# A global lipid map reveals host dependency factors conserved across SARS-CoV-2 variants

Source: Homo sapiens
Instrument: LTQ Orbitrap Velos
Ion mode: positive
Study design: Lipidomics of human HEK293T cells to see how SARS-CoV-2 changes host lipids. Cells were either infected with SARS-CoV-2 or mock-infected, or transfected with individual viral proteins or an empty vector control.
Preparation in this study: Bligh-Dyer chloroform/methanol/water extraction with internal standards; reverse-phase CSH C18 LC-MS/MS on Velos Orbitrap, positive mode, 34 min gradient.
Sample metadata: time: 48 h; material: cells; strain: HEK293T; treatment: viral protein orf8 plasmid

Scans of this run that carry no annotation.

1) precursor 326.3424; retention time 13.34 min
'309.2948': 574
'308.3755': 792
'298.3735': 228
'267.3097': 422
'251.0758': 999
'248.1503': 336
'239.0951': 129
'183.2304': 264
'150.1677': 208
'102.0979': 133

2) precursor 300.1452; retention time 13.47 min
'283.2309': 999
'282.3189': 464
'268.3110': 372
'264.3277': 208
'256.3012': 240
'236.1927': 82
'227.1570': 198
'195.1813': 258
'178.0700': 151
'127.1256': 84

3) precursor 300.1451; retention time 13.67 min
'283.2503': 928
'282.2381': 999
'265.2072': 85
'225.2425': 96
'214.9935': 83
'181.2189': 39
'166.0544': 39
'164.9391': 81
'100.1197': 48

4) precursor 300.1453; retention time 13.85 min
'283.3164': 640
'282.3164': 999
'272.3255': 107
'265.2291': 212
'264.2448': 134
'257.2341': 181
'163.1657': 273
'151.0251': 157
'138.0641': 146
'97.1177': 133

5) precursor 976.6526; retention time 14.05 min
'735.2144': 210
'734.2607': 101
'679.2891': 347
'678.5518': 291
'623.1726': 999
'622.5334': 272
'621.4382': 108
'569.3833': 289
'513.2704': 122
'457.1470': 309

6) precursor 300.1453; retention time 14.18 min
'267.3241': 945
'264.7025': 454
'244.2751': 116
'225.0990': 626
'210.2260': 463
'159.9836': 388
'154.1553': 249
'111.1343': 247
'81.0791': 999

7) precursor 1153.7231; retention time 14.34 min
'1093.2772': 672
'1071.6593': 797
'1024.5458': 643
'968.7880': 582
'967.7556': 659
'950.5355': 639
'911.8029': 591
'894.5395': 622
'865.6650': 467
'259.1497': 999

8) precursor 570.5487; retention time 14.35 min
'553.5778': 127
'496.6611': 123
'328.3448': 170
'272.3223': 999
'254.2871': 265
'225.1869': 495
'151.1739': 57
'137.0237': 74
'135.0268': 143
'123.0896': 80

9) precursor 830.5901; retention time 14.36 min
'800.7717': 531
'790.1578': 449
'786.2996': 552
'689.5669': 432
'645.6732': 999
'571.5696': 771
'570.4407': 484
'557.6122': 480
'523.6410': 588
'283.2893': 698

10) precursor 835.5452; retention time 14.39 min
'737.6793': 109
'690.4992': 184
'592.5286': 59
'570.5636': 512
'265.9669': 999

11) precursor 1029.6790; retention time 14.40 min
'1021.0168': 238
'971.5800': 240
'969.9488': 295
'961.7094': 999
'961.0759': 569
'947.4067': 369
'879.6439': 400
'757.3772': 215
'751.3753': 383
'507.2521': 214

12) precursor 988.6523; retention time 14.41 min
'747.2822': 166
'746.5972': 187
'691.1719': 845
'690.0808': 232
'635.2660': 999
'634.6488': 397
'633.8703': 177
'581.3211': 341
'525.2833': 251
'469.1740': 402

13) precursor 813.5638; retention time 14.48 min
'796.5542': 999
'795.2332': 323
'755.7587': 239
'731.2312': 245
'729.4140': 185
'725.5337': 201
'715.7218': 197
'701.6727': 329
'571.3739': 273
'570.5718': 509

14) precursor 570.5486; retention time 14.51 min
'553.4312': 138
'496.5957': 141
'328.3999': 106
'272.2714': 999
'254.2527': 239
'225.1518': 553
'207.2413': 56
'163.1896': 48
'149.0449': 52
'135.1296': 134

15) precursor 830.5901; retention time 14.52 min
'812.6874': 999
'772.7566': 610
'772.0573': 679
'770.9279': 534
'749.4700': 706
'748.8615': 552
'645.7446': 919
'588.4891': 446
'571.5720': 493
'570.6619': 681

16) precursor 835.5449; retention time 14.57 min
'592.5248': 41
'570.5474': 279
'266.0040': 999
'225.2219': 36
'168.0269': 275
'120.9662': 89

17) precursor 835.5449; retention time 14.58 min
'775.4656': 31
'747.4841': 41
'738.7242': 31
'737.5893': 102
'690.4374': 176
'650.7211': 35
'592.4872': 34
'570.5328': 494
'265.8964': 999

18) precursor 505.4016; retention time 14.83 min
'496.9890': 283
'488.4357': 999
'487.4891': 672
'486.4677': 152
'444.9808': 302
'362.3802': 111
'355.2757': 147
'329.3929': 147
'295.2315': 100
'255.0935': 103

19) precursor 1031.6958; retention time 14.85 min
'1014.0463': 559
'995.7422': 619
'971.4642': 999
'970.0798': 242
'948.6543': 282
'914.3668': 242
'891.5875': 363
'724.6334': 369
'715.8813': 340
'611.4371': 269

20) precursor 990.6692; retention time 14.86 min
'749.3910': 125
'748.6740': 107
'693.0675': 581
'691.9907': 89
'637.0980': 999
'635.8440': 115
'583.3589': 237
'563.3131': 72
'527.2800': 138
'471.1975': 308

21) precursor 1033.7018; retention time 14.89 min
'1015.0165': 704
'975.5448': 999
'909.6086': 684
'887.8575': 689
'833.8370': 944
'815.5834': 732
'727.5113': 640
'678.9377': 906
'631.4260': 632
'467.0875': 654

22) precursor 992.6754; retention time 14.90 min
'751.2488': 262
'750.3659': 331
'695.2489': 618
'694.2925': 669
'693.2018': 396
'639.2062': 774
'638.2650': 999
'637.4225': 639
'472.1954': 320
'471.1682': 260

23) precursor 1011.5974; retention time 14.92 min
'955.7122': 189
'953.6765': 999
'951.8049': 79
'929.5628': 164
'895.6215': 72
'885.8932': 94
'854.5560': 76
'793.6199': 162
'733.4249': 78
'607.2172': 88

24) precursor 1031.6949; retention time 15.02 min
'994.2573': 547
'990.5623': 389
'985.4775': 362
'973.5362': 568
'971.3466': 999
'946.1260': 390
'888.5563': 519
'875.8141': 375
'721.0236': 529
'577.2710': 400

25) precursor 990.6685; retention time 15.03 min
'749.1862': 191
'731.5154': 77
'693.1606': 682
'692.0408': 185
'637.0449': 999
'635.4373': 80
'583.2774': 269
'563.3184': 100
'527.3146': 292
'471.1552': 297

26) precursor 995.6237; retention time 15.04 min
'980.7891': 32
'953.6135': 56
'935.5097': 38
'921.7502': 107
'903.5679': 63
'899.6480': 44
'879.6470': 413
'717.5333': 999
'695.5115': 76
'429.0283': 39

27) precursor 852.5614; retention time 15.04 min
'800.8710': 96
'765.4478': 178
'502.0553': 62
'375.3118': 58
'305.0025': 101
'286.9909': 999
'236.2948': 56
'232.7324': 62
'184.0737': 376
'122.9345': 92

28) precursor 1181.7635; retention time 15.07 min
'1123.7549': 789
'1121.9794': 842
'1041.5509': 680
'897.6453': 828
'889.7810': 999
'860.8261': 645
'796.4427': 634
'787.5123': 725
'616.5022': 661
'601.1019': 713

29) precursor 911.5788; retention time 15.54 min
'891.5308': 154
'850.9399': 410
'849.8210': 157
'826.3272': 730
'791.5798': 294
'767.6142': 199
'651.5709': 999
'650.7963': 247
'411.2702': 220
'283.1074': 465

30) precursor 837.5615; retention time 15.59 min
'819.7343': 190
'819.0433': 242
'807.6252': 183
'778.9105': 331
'711.5612': 435
'708.9346': 192
'663.5275': 209
'652.6160': 999
'651.5850': 217
'623.7231': 177
